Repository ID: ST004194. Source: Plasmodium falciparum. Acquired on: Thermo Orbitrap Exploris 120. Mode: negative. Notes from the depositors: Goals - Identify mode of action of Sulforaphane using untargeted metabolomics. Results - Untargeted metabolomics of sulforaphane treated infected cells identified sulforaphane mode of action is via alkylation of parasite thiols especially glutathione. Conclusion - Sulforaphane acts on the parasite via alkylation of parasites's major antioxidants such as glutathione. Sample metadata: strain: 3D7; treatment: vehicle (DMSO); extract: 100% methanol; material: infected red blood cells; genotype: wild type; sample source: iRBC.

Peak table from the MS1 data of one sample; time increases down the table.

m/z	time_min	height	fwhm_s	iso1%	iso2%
259.022	12.71	4.0e5	14	-	-
194.906	12.71	3.9e5	7	-	-
453.850	12.71	3.5e5	46	-	-
696.779	12.71	2.0e5	5	-	-
392.855	12.71	1.7e5	32	-	-
228.938	12.71	1.5e5	35	-	-
378.886	12.71	9.8e4	29	-	-
1020.652	12.71	9.4e4	21	-	-
788.089	12.71	9.0e4	35	-	-
440.133	12.71	8.8e4	9	-	-
403.956	12.71	8.2e4	9	-	-
181.009	12.71	7.8e4	31	-	-
164.978	12.71	7.7e4	33	-	-
402.872	12.72	2.6e5	29	-	-
296.908	12.72	1.2e5	30	-	-
746.755	12.72	1.2e5	10	-	-
844.076	12.72	1.2e5	27	-	-
719.095	12.72	1.1e5	30	-	-
402.012	12.72	1.0e5	12	-	-
724.773	12.72	9.3e4	31	-	-
961.689	12.72	9.2e4	31	-	-
288.888	12.72	7.8e4	24	-	-
213.186	12.72	7.8e4	38	-	-
854.206	12.72	6.9e4	6	-	-
845.724	12.74	1.2e5	43	-	-
571.952	12.74	1.0e5	7	-	-
102.990	12.74	7.7e4	46	-	-
844.380	12.74	7.6e4	32	-	-
613.943	12.74	6.6e4	8	-	-
293.920	12.75	5.9e5	25	-	-
147.963	12.75	2.1e5	23	-	-
686.777	12.75	1.6e5	40	-	-
190.955	12.75	1.6e5	27	-	-
792.742	12.75	1.5e5	20	-	-
413.006	12.75	1.1e5	10	-	-
699.073	12.75	1.0e5	14	-	-
208.954	12.75	9.1e4	25	-	-
328.059	12.75	7.8e4	18	-	-
1033.984	12.75	7.6e4	8	-	-
908.706	12.77	5.4e5	44	-	-
310.935	12.77	3.9e5	28	-	-
677.091	12.77	2.2e5	13	-	-
228.939	12.77	1.9e5	28	-	-
269.928	12.77	1.6e5	30	-	-
71.013	12.77	1.3e5	13	-	-
400.885	12.77	1.3e5	15	-	-
505.848	12.77	1.2e5	16	-	-
826.730	12.77	1.2e5	40	-	-
795.415	12.77	1.1e5	23	-	-
296.919	12.77	1.1e5	25	-	-
872.071	12.77	9.8e4	8	-	-
944.356	12.77	9.1e4	13	-	-
560.961	12.77	9.0e4	5	-	-
401.871	12.78	6.5e5	36	-	-
229.935	12.78	4.9e5	33	-	-
633.127	12.78	4.8e5	14	25	-
348.387	12.78	4.5e5	31	51	-
316.060	12.78	4.3e5	14	-	-
145.983	12.78	3.8e5	40	-	-
272.922	12.78	3.1e5	34	-	-
655.109	12.78	2.7e5	13	-	-
246.898	12.78	2.5e5	34	-	-
246.942	12.78	2.4e5	30	-	-
326.043	12.78	2.1e5	13	-	-
601.806	12.78	2.1e5	27	-	-
696.772	12.78	2.0e5	36	-	-
860.381	12.78	1.7e5	13	-	-
789.737	12.78	1.6e5	49	-	-
966.346	12.78	1.6e5	12	-	-
614.801	12.78	1.2e5	24	-	-
465.988	12.78	1.2e5	12	-	-
507.979	12.78	1.2e5	12	-	-
904.199	12.78	1.0e5	9	-	-
1015.333	12.78	9.2e4	6	-	-
454.997	12.78	8.9e4	7	-	-
1010.162	12.78	8.3e4	7	-	-
372.022	12.78	6.4e4	5	-	-
860.047	12.80	5.1e5	35	-	-
96.988	12.80	4.9e5	37	-	-
972.681	12.80	2.1e5	14	-	-
792.240	12.80	2.0e5	34	-	-
931.693	12.80	2.0e5	38	-	-
838.391	12.80	1.8e5	16	-	-
864.717	12.80	1.7e5	44	-	-
482.871	12.80	1.7e5	28	-	-
350.040	12.80	1.6e5	12	-	-
984.174	12.80	1.5e5	21	-	-
886.726	12.80	1.4e5	20	-	-
782.077	12.80	1.3e5	27	-	-
648.118	12.80	1.2e5	38	-	-
768.082	12.80	9.7e4	22	-	-
228.942	12.80	9.7e4	17	-	-
732.760	12.80	9.0e4	32	-	-
141.981	12.80	8.3e4	37	-	-
652.789	12.81	6.5e5	34	-	-
314.900	12.81	4.8e5	29	-	-
277.925	12.81	4.1e5	28	-	-
227.948	12.81	3.3e5	28	-	-
719.263	12.81	2.7e5	35	-	-
237.932	12.81	2.1e5	25	-	-
